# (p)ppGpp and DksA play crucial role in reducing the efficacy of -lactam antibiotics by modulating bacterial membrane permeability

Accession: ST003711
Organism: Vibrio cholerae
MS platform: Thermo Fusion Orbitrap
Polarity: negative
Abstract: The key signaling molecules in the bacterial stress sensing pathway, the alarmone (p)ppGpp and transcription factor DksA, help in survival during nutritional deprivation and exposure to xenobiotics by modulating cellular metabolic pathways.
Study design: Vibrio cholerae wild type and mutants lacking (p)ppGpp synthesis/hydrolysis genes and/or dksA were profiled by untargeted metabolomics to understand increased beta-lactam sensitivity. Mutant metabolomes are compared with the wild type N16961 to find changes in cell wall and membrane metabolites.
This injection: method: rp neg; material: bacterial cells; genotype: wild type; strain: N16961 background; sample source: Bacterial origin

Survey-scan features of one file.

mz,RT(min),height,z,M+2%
592.8366,6.93,6.2e3,-,-
507.8760,6.93,4.0e3,-,-
374.8336,6.93,3.8e3,-,-
605.8155,6.93,3.8e3,-,-
320.9534,6.93,3.6e3,-,-
606.0749,6.93,3.5e3,-,-
156.9296,6.93,3.3e3,-,-
432.8659,6.93,3.0e3,-,-
365.8890,6.93,2.6e3,-,-
357.2146,6.96,2.7e4,-,-
231.9436,6.96,7.2e3,-,-
213.0769,6.96,5.9e3,-,-
163.8973,6.96,4.7e3,-,-
227.9669,6.96,4.3e3,-,-
262.9120,6.96,4.0e3,-,-
143.8650,6.96,3.7e3,-,-
134.0471,6.99,3.1e4,-,-
91.0114,6.99,1.5e4,-,-
438.8741,6.99,3.9e3,-,-
324.9082,6.99,3.2e3,-,-
554.8908,6.99,3.1e3,-,-
123.9463,6.99,3.1e3,-,-
420.8999,6.99,3.1e3,-,-
235.9088,6.99,2.9e3,-,-
411.8812,7.02,1.4e4,-,-
157.0505,7.02,9.2e3,-,-
136.8629,7.02,8.4e3,-,-
114.9896,7.02,7.1e3,-,-
159.9818,7.02,4.1e3,-,-
143.9353,7.02,3.1e3,-,-
330.8993,7.02,2.9e3,-,-
172.9413,7.02,2.8e3,-,-
168.9914,7.02,2.7e3,-,-
90.9926,7.05,1.7e4,-,-
422.1572,7.05,1.3e4,-,-
276.9241,7.05,5.7e3,-,-
553.8746,7.05,3.9e3,-,-
315.8778,7.05,3.5e3,-,-
375.8440,7.05,3.3e3,-,-
112.9707,7.05,3.0e3,-,-
